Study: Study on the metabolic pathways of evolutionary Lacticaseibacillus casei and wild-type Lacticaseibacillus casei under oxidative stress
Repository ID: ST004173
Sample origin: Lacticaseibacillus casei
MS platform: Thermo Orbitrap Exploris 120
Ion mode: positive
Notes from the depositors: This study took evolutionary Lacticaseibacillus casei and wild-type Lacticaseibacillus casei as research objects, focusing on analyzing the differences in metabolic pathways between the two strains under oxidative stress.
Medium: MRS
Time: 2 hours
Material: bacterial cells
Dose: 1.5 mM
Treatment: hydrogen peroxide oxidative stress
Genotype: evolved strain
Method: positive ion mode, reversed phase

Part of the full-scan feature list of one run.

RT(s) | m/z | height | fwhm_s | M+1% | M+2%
426 | 672.468 | 3.4e6 | 4 | 43 | 13
426 | 677.423 | 2.4e6 | 3 | 37 | -
426 | 923.627 | 5.9e6 | 5 | 61 | 23
426 | 86.952 | 2.2e6 | 2 | - | -
426 | 765.535 | 3.6e6 | 3 | - | -
427 | 633.397 | 4.1e6 | 4 | 36 | -
427 | 810.597 | 2.8e6 | 3 | 53 | 20
427 | 110.020 | 7.3e6 | 73 | - | -
427 | 628.442 | 5.2e6 | 4 | 40 | 11
427 | 599.503 | 4.0e6 | 25 | 44 | -
428 | 399.398 | 2.4e6 | 22 | - | -
428 | 721.509 | 3.1e6 | 3 | 34 | -
428 | 82.060 | 2.2e6 | 2 | - | -
428 | 766.571 | 2.6e6 | 3 | 55 | 21
428 | 589.371 | 8.2e6 | 4 | 34 | 9
428 | 584.415 | 6.5e6 | 4 | 40 | 9
428 | 146.980 | 2.2e6 | 70 | - | -
428 | 75.609 | 2.1e6 | 12 | - | -
429 | 101.071 | 1.2e7 | 6 | - | -
429 | 124.087 | 9.4e6 | 13 | - | -
429 | 879.601 | 8.6e6 | 4 | - | -
429 | 540.389 | 8.2e6 | 4 | 35 | 6
429 | 89.507 | 5.0e6 | 73 | - | -
429 | 87.055 | 3.3e6 | 74 | - | -
429 | 874.646 | 1.2e7 | 5 | 51 | 16
429 | 496.363 | 6.7e6 | 4 | 32 | 6
429 | 452.337 | 3.1e6 | 4 | 41 | -
429 | 677.483 | 2.6e6 | 3 | 37 | -
429 | 881.605 | 2.1e6 | 7 | 30 | -
429 | 457.292 | 7.0e6 | 4 | 31 | 6
429 | 536.165 | 2.0e6 | 17 | 46 | -
430 | 880.603 | 5.0e6 | 6 | - | -
430 | 247.166 | 3.8e6 | 70 | 14 | -
430 | 885.553 | 2.2e6 | 7 | 64 | -
431 | 687.442 | 3.4e6 | 23 | - | -
431 | 73.717 | 2.5e6 | 9 | - | -
431 | 74.096 | 6.2e6 | 53 | - | -
431 | 693.564 | 6.4e6 | 23 | - | -
432 | 726.462 | 3.4e6 | 29 | 54 | -
432 | 611.413 | 1.1e7 | 3 | 37 | 8
432 | 606.457 | 1.0e7 | 3 | 36 | 9
432 | 835.575 | 8.9e6 | 5 | 67 | -
432 | 830.620 | 1.1e7 | 5 | 45 | 15
432 | 929.580 | 1.9e6 | 7 | - | -
433 | 841.527 | 2.6e6 | 6 | 47 | -
433 | 90.507 | 1.3e7 | 61 | - | -
433 | 567.387 | 8.7e6 | 3 | 36 | -
433 | 562.431 | 6.2e6 | 3 | 33 | -
433 | 682.487 | 6.0e6 | 54 | 16 | -
433 | 694.566 | 2.8e6 | 24 | - | -
433 | 75.609 | 2.3e6 | 9 | - | -
433 | 575.503 | 2.0e6 | 27 | - | -
434 | 523.360 | 6.7e6 | 3 | 36 | 7
434 | 479.334 | 5.6e6 | 3 | 27 | -
434 | 518.405 | 3.4e6 | 4 | 29 | -
434 | 217.104 | 2.5e6 | 27 | - | -
434 | 435.308 | 3.5e6 | 4 | 26 | -
434 | 797.501 | 2.8e6 | 6 | 47 | -
434 | 474.379 | 2.4e6 | 3 | 29 | -
435 | 628.442 | 1.8e6 | 3 | 41 | -
435 | 112.520 | 2.3e6 | 6 | - | -
435 | 519.849 | 1.9e6 | 9 | 62 | -
435 | 786.594 | 1.1e7 | 5 | 45 | 13
435 | 118.086 | 1.3e7 | 15 | 7 | -
436 | 791.549 | 7.1e6 | 5 | 62 | 21
436 | 589.371 | 2.8e6 | 3 | - | -
436 | 584.415 | 2.1e6 | 3 | - | -
437 | 224.128 | 6.0e6 | 12 | - | -
437 | 317.233 | 4.1e6 | 5 | 18 | -
437 | 545.345 | 4.6e6 | 4 | 32 | -
437 | 473.399 | 3.0e6 | 14 | - | -
437 | 358.259 | 2.9e6 | 5 | 26 | -
437 | 641.435 | 2.7e6 | 4 | 69 | -
437 | 540.389 | 2.2e6 | 4 | 38 | -
437 | 501.319 | 4.5e6 | 3 | 33 | -
437 | 335.243 | 2.2e6 | 4 | 23 | -
437 | 643.912 | 2.9e6 | 4 | 65 | -
437 | 457.292 | 2.2e6 | 3 | 31 | -
437 | 496.363 | 2.1e6 | 3 | 33 | -
438 | 223.988 | 7.1e6 | 7 | - | -
438 | 621.899 | 3.7e6 | 3 | 33 | -
438 | 100.510 | 7.3e6 | 2 | - | -
438 | 747.523 | 3.7e6 | 4 | 61 | -
439 | 139.988 | 1.4e7 | 2 | - | -
439 | 742.568 | 5.3e6 | 5 | 46 | 11
439 | 619.421 | 3.9e6 | 3 | 69 | -
439 | 622.401 | 2.7e6 | 4 | - | -
439 | 402.215 | 4.1e6 | 3 | 56 | -
439 | 358.743 | 2.7e6 | 4 | 58 | -
440 | 114.016 | 1.1e7 | 2 | - | -
440 | 89.008 | 8.0e6 | 2 | - | -
440 | 421.730 | 6.3e6 | 3 | 56 | -
440 | 345.734 | 3.7e6 | 3 | 40 | -
440 | 597.408 | 3.1e6 | 4 | 71 | -
440 | 442.243 | 2.3e6 | 4 | 74 | -
440 | 401.217 | 1.0e7 | 3 | 52 | -
440 | 174.957 | 5.3e6 | 6 | - | -
440 | 176.953 | 2.6e6 | 6 | - | -
440 | 338.217 | 2.1e6 | 3 | 46 | -
440 | 337.220 | 6.5e6 | 3 | 39 | -
440 | 357.734 | 3.3e6 | 4 | 64 | -
440 | 208.021 | 3.2e6 | 4 | - | -
440 | 599.886 | 3.1e6 | 3 | 56 | -
440 | 338.229 | 2.8e6 | 3 | 42 | -
440 | 325.937 | 2.7e6 | 6 | - | -
440 | 325.220 | 2.6e6 | 4 | 41 | -
440 | 243.884 | 2.2e6 | 6 | - | -
440 | 286.906 | 7.8e6 | 6 | 16 | 16
440 | 285.911 | 2.9e6 | 6 | - | -
440 | 181.014 | 2.5e6 | 3 | - | -
441 | 114.016 | 1.4e7 | 3 | - | -
441 | 132.035 | 9.9e6 | 4 | - | -
441 | 73.532 | 9.4e6 | 3 | - | -
441 | 188.978 | 8.3e6 | 3 | - | -
441 | 118.086 | 7.8e6 | 1 | - | -
441 | 92.006 | 6.4e6 | 4 | - | -
441 | 142.991 | 5.2e6 | 3 | - | -
441 | 332.916 | 4.7e6 | 3 | - | -
441 | 112.517 | 4.7e6 | 3 | - | -
441 | 334.912 | 4.5e6 | 2 | - | -
441 | 133.033 | 3.8e6 | 4 | - | -
441 | 82.537 | 3.2e6 | 3 | - | -
441 | 291.890 | 3.0e6 | 2 | - | -
441 | 95.044 | 2.7e6 | 3 | - | -
441 | 143.959 | 1.3e7 | 4 | 6 | 43
441 | 140.996 | 1.3e7 | 3 | - | -
441 | 226.012 | 9.3e6 | 3 | 10 | 44
441 | 156.991 | 9.2e6 | 4 | - | -
441 | 125.986 | 8.1e6 | 1 | - | -
441 | 100.011 | 7.9e6 | 3 | - | -
441 | 100.014 | 4.7e6 | 3 | - | -
441 | 184.002 | 4.1e6 | 4 | - | -
441 | 157.988 | 3.2e6 | 3 | - | -
441 | 78.999 | 3.1e6 | 3 | - | -
441 | 130.521 | 2.7e6 | 1 | - | -
441 | 119.528 | 2.6e6 | 3 | - | -
441 | 120.025 | 2.3e6 | 4 | - | -
441 | 144.957 | 2.2e6 | 3 | - | -
441 | 132.032 | 2.0e6 | 4 | - | -
441 | 161.969 | 1.9e6 | 4 | - | -
441 | 122.547 | 1.3e7 | 1 | - | -
441 | 181.988 | 5.2e6 | 3 | - | -
441 | 92.005 | 4.6e6 | 3 | - | -
441 | 208.015 | 3.2e6 | 3 | - | -
441 | 115.964 | 2.8e6 | 4 | - | -
441 | 143.981 | 2.6e6 | 4 | - | -
441 | 293.885 | 2.4e6 | 3 | - | -
441 | 190.978 | 2.1e6 | 4 | - | -
442 | 185.983 | 1.1e7 | 3 | - | -
442 | 113.518 | 4.6e6 | 4 | - | -
442 | 98.014 | 3.8e6 | 4 | - | -
442 | 93.503 | 3.3e6 | 5 | - | -
442 | 140.962 | 2.4e6 | 3 | - | -
442 | 392.231 | 2.3e6 | 3 | 40 | -
442 | 114.518 | 2.1e6 | 2 | - | -
442 | 70.991 | 4.1e6 | 3 | - | -
442 | 158.986 | 3.9e6 | 4 | - | -
442 | 328.234 | 2.3e6 | 2 | - | -
442 | 273.917 | 2.1e6 | 3 | - | -
442 | 134.530 | 1.9e6 | 3 | - | -
442 | 82.022 | 1.3e7 | 2 | - | -
442 | 92.503 | 1.2e7 | 4 | - | -
442 | 118.086 | 6.6e6 | 1 | - | -
442 | 70.013 | 5.3e6 | 3 | - | -
442 | 102.532 | 3.0e6 | 3 | - | -
442 | 123.049 | 2.8e6 | 3 | - | -
442 | 110.542 | 2.7e6 | 3 | - | -
442 | 82.019 | 2.7e6 | 3 | - | -
442 | 83.517 | 6.0e6 | 3 | - | -
442 | 130.522 | 5.9e6 | 1 | - | -
442 | 111.039 | 4.2e6 | 2 | - | -
443 | 195.993 | 5.1e6 | 5 | - | -
443 | 110.008 | 2.9e6 | 4 | - | -
443 | 266.938 | 5.3e6 | 5 | 13 | -
443 | 201.976 | 4.5e6 | 5 | - | -
443 | 225.911 | 2.5e6 | 5 | - | -
443 | 203.971 | 1.9e6 | 4 | - | -
444 | 130.522 | 6.0e6 | 2 | - | -
444 | 101.071 | 3.4e6 | 1 | - | -
444 | 119.014 | 3.1e6 | 4 | - | -
444 | 100.510 | 7.6e6 | 3 | - | -
444 | 149.988 | 2.2e6 | 4 | - | -
445 | 116.524 | 2.5e6 | 4 | - | -
445 | 98.512 | 1.9e6 | 3 | - | -
445 | 118.086 | 7.6e6 | 12 | - | -
445 | 101.071 | 3.1e6 | 7 | - | -
445 | 89.507 | 9.4e6 | 3 | - | -
447 | 109.522 | 2.8e6 | 2 | - | -
447 | 89.507 | 9.4e6 | 3 | - | -
447 | 91.505 | 6.7e6 | 2 | - | -
448 | 282.910 | 2.3e6 | 7 | - | -
449 | 91.505 | 5.3e6 | 2 | - | -
449 | 83.060 | 2.5e6 | 3 | - | -
451 | 110.020 | 1.1e7 | 12 | - | -
451 | 89.507 | 1.1e7 | 4 | - | -
453 | 98.512 | 2.6e6 | 1 | - | -
455 | 110.020 | 9.7e6 | 1 | - | -
456 | 100.076 | 1.3e7 | 2 | - | -
456 | 118.086 | 6.6e6 | 3 | - | -
457 | 98.512 | 2.8e6 | 4 | - | -
457 | 81.521 | 8.2e6 | 1 | - | -
457 | 88.076 | 4.4e6 | 3 | - | -
458 | 110.020 | 9.7e6 | 2 | - | -
458 | 90.507 | 6.5e6 | 2 | - | -
458 | 90.526 | 2.3e6 | 1 | - | -
459 | 118.086 | 6.7e6 | 6 | - | -
459 | 88.076 | 4.6e6 | 2 | - | -
459 | 99.512 | 2.9e6 | 6 | - | -
460 | 90.526 | 1.9e6 | 5 | - | -
460 | 89.507 | 1.1e7 | 2 | - | -
461 | 83.060 | 2.6e6 | 13 | - | -
463 | 98.512 | 3.2e6 | 6 | - | -
463 | 91.505 | 2.1e6 | 1 | - | -
465 | 91.505 | 2.0e6 | 3 | - | -
466 | 89.507 | 1.2e7 | 3 | - | -
466 | 91.505 | 1.9e6 | 3 | - | -
467 | 81.521 | 4.0e6 | 12 | - | -
467 | 88.076 | 4.7e6 | 19 | - | -
467 | 98.512 | 3.6e6 | 2 | - | -
467 | 118.086 | 6.0e6 | 1 | - | -
468 | 98.512 | 4.1e6 | 1 | - | -
470 | 89.507 | 1.4e7 | 5 | - | -
471 | 102.034 | 1.9e6 | 6 | - | -
474 | 112.018 | 4.0e6 | 2 | - | -
474 | 110.020 | 1.0e7 | 9 | - | -
474 | 118.086 | 6.5e6 | 2 | - | -
476 | 118.086 | 6.2e6 | 4 | - | -
476 | 99.512 | 2.5e6 | 4 | - | -
478 | 98.512 | 6.9e6 | 10 | - | -
